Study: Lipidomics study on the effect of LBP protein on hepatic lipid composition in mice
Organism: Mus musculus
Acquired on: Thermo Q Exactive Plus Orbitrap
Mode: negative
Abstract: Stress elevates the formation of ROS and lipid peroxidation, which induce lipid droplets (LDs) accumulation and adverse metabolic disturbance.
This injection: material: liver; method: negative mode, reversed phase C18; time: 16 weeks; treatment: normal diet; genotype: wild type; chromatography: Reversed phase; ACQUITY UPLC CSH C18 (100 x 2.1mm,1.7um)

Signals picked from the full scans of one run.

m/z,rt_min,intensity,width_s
297.1686,8.25,4.3e4,33
257.1009,8.25,4.1e4,21
862.5531,8.27,1.3e5,5
390.8893,8.27,7.8e4,42
443.8624,8.27,7.1e4,23
332.9194,8.27,6.3e4,36
498.9120,8.27,5.5e4,37
225.8954,8.27,4.1e4,24
885.5381,8.30,2.6e5,7
952.5220,8.30,1.3e5,5
760.4881,8.32,2.5e5,7
503.8784,8.32,6.5e4,15
390.8678,8.32,5.4e4,13
472.8306,8.32,5.0e4,8
540.8172,8.32,4.0e4,17
602.4793,8.34,2.1e5,6
881.4721,8.34,1.4e5,6
400.9063,8.34,8.4e4,43
225.1475,8.34,4.3e4,22
253.1426,8.34,3.9e4,21
820.5083,8.37,1.3e5,10
988.5316,8.37,1.2e5,8
921.5462,8.37,1.1e5,6
430.9249,8.37,7.3e4,25
506.3320,8.37,5.3e4,8
333.9357,8.37,4.4e4,24
225.0750,8.37,4.3e4,14
215.1632,8.37,3.8e4,19
482.8712,8.37,3.6e4,10
216.0049,8.39,1.9e5,104
243.1945,8.39,6.4e4,14
271.1167,8.39,5.8e4,22
317.9490,8.39,4.2e4,24
229.1788,8.39,4.0e4,22
956.5125,8.41,1.9e5,7
306.9352,8.41,1.7e5,161
1098.5030,8.41,1.7e5,7
952.5012,8.41,1.5e5,6
1024.4991,8.41,1.4e5,7
301.5455,8.41,1.3e5,7
972.4876,8.41,1.1e5,7
1040.4741,8.41,1.0e5,7
1092.4865,8.41,1.0e5,7
978.5040,8.41,9.8e4,6
910.5146,8.41,9.1e4,7
206.6390,8.41,8.5e4,7
878.5172,8.41,7.6e4,6
843.5400,8.41,6.4e4,11
206.8900,8.41,5.0e4,7
1176.4440,8.41,4.3e4,10
365.8833,8.41,4.3e4,12
253.1060,8.41,4.1e4,15
428.9587,8.41,3.6e4,19
1108.4587,8.43,8.5e4,7
816.4769,8.43,7.3e4,6
300.8998,8.43,6.9e4,37
308.9139,8.43,6.5e4,42
289.1272,8.43,6.5e4,18
376.9008,8.43,5.2e4,35
1020.4892,8.43,4.7e4,7
771.5131,8.46,2.2e5,8
763.5555,8.46,1.2e5,6
909.5451,8.46,6.0e4,8
420.9032,8.46,6.0e4,24
660.8200,8.46,5.9e4,24
396.8897,8.46,5.2e4,22
271.0051,8.46,4.3e4,26
656.8169,8.46,3.8e4,17
809.5122,8.48,2.3e5,12
953.5344,8.48,2.2e5,7
848.4622,8.48,1.4e5,7
1007.5035,8.48,1.4e5,6
240.9267,8.48,4.7e4,24
780.4751,8.50,2.4e5,6
360.9717,8.50,6.4e4,36
424.9083,8.50,6.3e4,32
215.0236,8.50,5.9e4,35
644.8468,8.50,5.4e4,32
404.9263,8.50,4.9e4,33
334.8951,8.50,4.4e4,26
506.3321,8.50,4.1e4,7
512.8747,8.50,3.8e4,11
214.0240,8.50,3.6e4,11
363.9400,8.50,3.6e4,19
898.4785,8.53,2.3e5,8
276.7972,8.53,1.6e5,13
966.4650,8.53,9.8e4,8
536.8806,8.53,7.6e4,37
1034.4529,8.53,6.0e4,10
468.8323,8.53,5.4e4,13
217.0280,8.53,4.7e4,10
507.8727,8.53,4.5e4,26
536.8192,8.53,4.0e4,10
820.4597,8.53,4.0e4,6
774.4999,8.55,1.5e5,7
666.8377,8.55,8.4e4,35
316.8723,8.55,6.1e4,33
906.5439,8.55,5.4e4,5
604.8684,8.55,5.3e4,22
453.9231,8.55,5.1e4,8
